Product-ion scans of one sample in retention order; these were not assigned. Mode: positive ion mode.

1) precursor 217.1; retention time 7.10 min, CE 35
<mz>70.1 74.0 76.1 86.0 96.0 98.0 100.1 103.9 109.2 113.0 114.0 115.2 116.1 126.0 127.1 128.1 131.1 142.1 144.1 153.2 155.1 156.2 157.0 159.1 163.1 171.1 172.3 173.1 174.2 175.1 189.0 198.1 199.1 200.1 206.8 217.2</mz>
<height>0.156 0.161 0.026 0.024 0.052 0.135 0.100 0.043 0.022 0.095 0.157 0.026 0.025 0.083 0.236 0.043 0.071 0.197 0.066 0.024 0.226 0.073 0.036 0.078 0.029 1.000 0.131 0.779 0.070 0.026 0.168 0.289 0.276 0.178 0.041 0.080</height>

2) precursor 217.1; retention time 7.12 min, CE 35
<mz>70.1 74.0 76.0 96.1 98.1 100.0 104.0 109.1 113.1 114.0 115.1 116.1 126.1 127.2 131.1 142.1 143.9 153.1 154.1 155.1 156.0 157.0 159.1 163.0 171.1 172.0 173.0 174.2 180.9 189.0 190.1 198.1 199.1 200.1 201.1 217.2</mz>
<height>0.117 0.164 0.036 0.044 0.097 0.079 0.037 0.030 0.084 0.116 0.039 0.039 0.097 0.238 0.068 0.148 0.043 0.027 0.040 0.229 0.045 0.028 0.161 0.031 1.000 0.100 0.689 0.059 0.035 0.224 0.057 0.296 0.333 0.183 0.025 0.085</height>

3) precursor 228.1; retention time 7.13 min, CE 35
<mz>169.1 170.1 192.9</mz>
<height>1.000 0.088 0.020</height>

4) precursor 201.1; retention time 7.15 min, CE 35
<mz>116.0 157.1 158.1 183.1</mz>
<height>0.064 1.000 0.081 0.049</height>

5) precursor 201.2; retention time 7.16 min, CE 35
<mz>116.0 157.1 158.2 183.2</mz>
<height>0.063 1.000 0.071 0.043</height>

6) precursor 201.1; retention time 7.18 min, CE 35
<mz>116.1 157.1 158.2 183.1</mz>
<height>0.058 1.000 0.076 0.034</height>

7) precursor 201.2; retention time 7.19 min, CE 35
<mz>116.0 157.1 158.2 183.1</mz>
<height>0.067 1.000 0.074 0.032</height>

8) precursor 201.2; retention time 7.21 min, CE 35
<mz>116.1 157.1 158.1 183.1</mz>
<height>0.054 1.000 0.073 0.028</height>

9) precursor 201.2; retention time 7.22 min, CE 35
<mz>116.1 157.1 158.1 183.2</mz>
<height>0.069 1.000 0.075 0.033</height>

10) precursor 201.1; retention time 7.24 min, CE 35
<mz>116.1 157.1 158.1 183.1</mz>
<height>0.063 1.000 0.077 0.031</height>

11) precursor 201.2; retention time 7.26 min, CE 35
<mz>116.0 157.0 158.1 183.2</mz>
<height>0.054 1.000 0.070 0.029</height>

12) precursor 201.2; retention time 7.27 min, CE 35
<mz>116.2 157.1 158.1 183.2</mz>
<height>0.051 1.000 0.075 0.031</height>

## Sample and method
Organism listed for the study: Lotus japonicus
Instrument: LTQ-FT (Thermo Fisher Scientific)
Run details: organism: Lotus japonicus; ecotype: B-129; tissue: flower
Dataset: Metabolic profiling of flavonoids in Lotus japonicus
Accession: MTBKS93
